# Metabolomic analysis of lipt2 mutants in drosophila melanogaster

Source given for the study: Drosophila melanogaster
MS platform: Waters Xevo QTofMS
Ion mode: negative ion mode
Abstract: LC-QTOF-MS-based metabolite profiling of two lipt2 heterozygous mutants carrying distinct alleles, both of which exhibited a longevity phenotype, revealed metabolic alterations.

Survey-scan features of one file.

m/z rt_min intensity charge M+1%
116.970 0.12 4.1e0 - -
284.995 0.12 3.0e0 - -
105.024 0.15 2.0e0 - -
125.057 0.17 3.0e0 - -
61.018 0.18 3.0e0 - -
91.008 0.18 3.0e0 - -
188.977 0.22 8.9e0 - -
218.005 0.23 1.1e1 - -
89.027 0.24 3.0e0 - -
228.968 0.24 2.0e0 - -
114.058 0.35 3.0e0 - -
60.023 0.38 9.0e0 - -
109.042 0.39 1.4e1 - -
131.088 0.39 6.9e0 - -
240.012 0.39 6.1e0 - -
102.057 0.42 1.6e1 - -
106.042 0.42 1.0e1 - -
105.037 0.42 5.4e0 - -
102.027 0.44 8.9e0 - -
683.221 0.45 1.6e1 - -
299.107 0.45 8.1e0 - -
563.184 0.46 1.6e1 - -
151.065 0.46 7.5e0 - -
613.223 0.47 8.1e0 - -
147.070 0.47 6.1e0 - -
824.244 0.49 1.1e1 - -
129.017 0.49 1.0e1 - -
726.242 0.49 7.7e0 - -
100.042 0.49 3.0e0 - -
464.104 0.50 1.2e1 - -
158.119 0.52 5.7e0 - -
73.030 0.54 4.1e0 - -
202.026 0.57 8.1e0 - -
282.028 0.57 6.1e0 - -
101.022 0.58 9.1e0 - -
222.013 0.60 1.3e1 - -
158.000 0.60 5.1e0 - -
158.992 0.61 8.1e0 - -
240.974 0.63 9.0e0 - -
201.029 0.64 1.1e1 - -
184.045 0.64 2.0e0 - -
145.064 0.66 1.5e1 - -
114.055 0.68 1.5e1 - -
182.071 0.68 8.1e0 - -
128.960 0.68 4.1e0 - -
60.013 0.72 6.1e0 - -
201.023 0.73 6.1e0 - -
87.044 0.73 4.1e0 - -
142.023 0.74 1.0e1 - -
89.023 0.77 6.1e0 - -
351.045 0.80 1.2e1 - -
242.966 0.80 6.0e0 - -
142.977 0.81 1.2e1 - -
101.027 0.87 1.1e1 - -
332.066 0.87 3.0e0 - -
114.016 0.91 5.1e0 - -
244.018 0.92 1.3e1 - -
214.032 0.94 1.0e1 - -
202.991 0.99 1.4e1 - -
142.020 1.01 5.7e0 - -
94.034 1.01 3.0e0 - -
277.056 1.02 1.6e1 - -
389.093 1.02 1.6e1 - -
72.994 1.02 1.4e1 - -
89.025 1.02 1.3e1 - -
75.011 1.02 1.2e1 - -
71.014 1.02 1.2e1 - -
237.080 1.02 9.1e0 - -
199.220 1.03 1.1e1 - -
216.935 1.06 1.4e1 - -
179.057 1.06 9.1e0 - -
98.976 1.06 8.8e0 - -
194.043 1.07 9.7e0 - -
60.018 1.07 3.0e0 - -
87.008 1.09 5.1e0 - -
146.049 1.12 1.5e1 - -
315.013 1.12 1.4e1 - -
196.663 1.13 7.5e0 - -
171.836 1.13 3.0e0 - -
202.035 1.13 3.0e0 - -
159.027 1.14 7.9e0 - -
60.022 1.15 5.1e0 - -
520.053 1.16 7.1e0 - -
202.097 1.17 1.5e1 - -
135.028 1.19 1.6e1 - -
108.907 1.19 4.1e0 - -
74.942 1.20 1.2e1 - -
57.037 1.20 4.1e0 - -
149.055 1.20 3.6e0 - -
124.010 1.21 1.0e1 - -
174.826 1.21 4.1e0 - -
116.973 1.22 9.1e0 - -
316.982 1.23 8.1e0 - -
83.014 1.24 5.7e0 - -
218.001 1.24 5.1e0 - -
80.977 1.28 1.2e1 - -
275.037 1.29 5.1e0 - -
128.003 1.29 3.7e0 - -
60.022 1.30 9.1e0 - -
214.784 1.30 6.1e0 - -
168.840 1.30 2.0e0 - -
142.971 1.31 8.1e0 - -
201.023 1.33 8.1e0 - -
140.016 1.33 8.1e0 - -
244.959 1.34 8.1e0 - -
188.971 1.35 6.1e0 - -
178.978 1.39 4.1e0 - -
183.023 1.39 3.0e0 - -
128.967 1.40 9.1e0 - -
155.007 1.46 2.2e0 - -
289.033 1.47 1.1e1 - -
120.039 1.48 3.0e0 - -
70.944 1.49 3.0e0 - -
246.959 1.49 2.0e0 - -
300.054 1.51 1.1e1 - -
105.016 1.53 2.0e0 - -
78.957 1.59 4.1e0 - -
142.020 1.61 7.3e0 - -
128.959 1.61 6.1e0 - -
60.017 1.61 5.1e0 - -
199.038 1.63 1.0e1 - -
191.020 1.64 1.2e1 - -
140.012 1.64 4.1e0 - -
87.049 1.64 2.0e0 - -
142.976 1.65 1.2e1 - -
242.970 1.65 1.1e1 - -
244.964 1.66 6.1e0 - -
112.983 1.68 1.6e1 - -
158.987 1.68 8.1e0 - -
337.074 1.69 9.7e0 - -
124.010 1.69 4.1e0 - -
78.961 1.70 5.1e0 - -
112.988 1.71 1.6e1 - -
91.007 1.71 3.0e0 - -
60.021 1.73 5.1e0 - -
240.970 1.76 1.3e1 - -
142.973 1.76 1.2e1 - -
188.971 1.76 1.0e1 - -
174.103 1.77 6.0e0 - -
223.027 1.78 3.0e0 - -
182.963 1.80 6.1e0 - -
78.955 1.80 3.0e0 - -
244.960 1.83 5.1e0 - -
116.973 1.83 3.0e0 - -
142.972 1.84 1.2e1 - -
103.037 1.85 6.7e0 - -
78.960 1.90 4.1e0 - -
242.967 1.91 9.9e0 - -
96.974 1.92 1.0e1 - -
240.973 1.93 1.6e1 - -
218.009 1.93 8.1e0 - -
223.019 1.93 3.0e0 - -
105.028 1.95 2.0e0 - -
186.954 1.95 2.0e0 - -
142.976 1.96 1.4e1 - -
253.068 1.98 5.1e0 - -
242.963 1.99 9.1e0 - -
96.969 2.04 9.1e0 - -
102.955 2.08 5.2e0 - -
157.996 2.10 6.1e0 - -
140.011 2.10 3.0e0 - -
128.964 2.14 7.4e0 - -
60.016 2.14 6.1e0 - -
87.010 2.14 4.1e0 - -
59.908 2.14 2.0e0 - -
183.023 2.17 2.0e0 - -
299.001 2.20 3.0e0 - -
87.048 2.26 2.0e0 - -
157.998 2.27 4.7e0 - -
60.016 2.30 5.1e0 - -
231.978 2.35 5.1e0 - -
114.057 2.37 2.0e0 - -
103.041 2.39 5.1e0 - -
344.033 2.41 1.0e1 - -
328.066 2.42 1.5e1 - -
355.058 2.42 3.0e0 - -
114.057 2.42 2.0e0 - -
96.966 2.44 8.2e0 - -
240.969 2.45 1.5e1 - -
158.992 2.49 7.1e0 - -
102.953 2.51 2.0e0 - -
114.052 2.52 4.1e0 - -
338.065 2.52 3.0e0 - -
105.015 2.53 4.1e0 - -
61.016 2.54 2.0e0 - -
89.029 2.55 3.0e0 - -
128.958 2.60 7.8e0 - -
114.058 2.60 3.0e0 - -
120.914 2.60 2.0e0 - -
142.975 2.62 1.3e1 - -
192.958 2.62 3.0e0 - -
96.965 2.63 5.1e0 - -
87.008 2.64 2.0e0 - -
142.971 2.68 1.2e1 - -
242.967 2.71 7.1e0 - -
158.988 2.77 6.9e0 - -
60.017 2.79 6.6e0 - -
96.967 2.81 6.1e0 - -
89.025 2.88 4.1e0 - -
128.958 2.89 8.1e0 - -
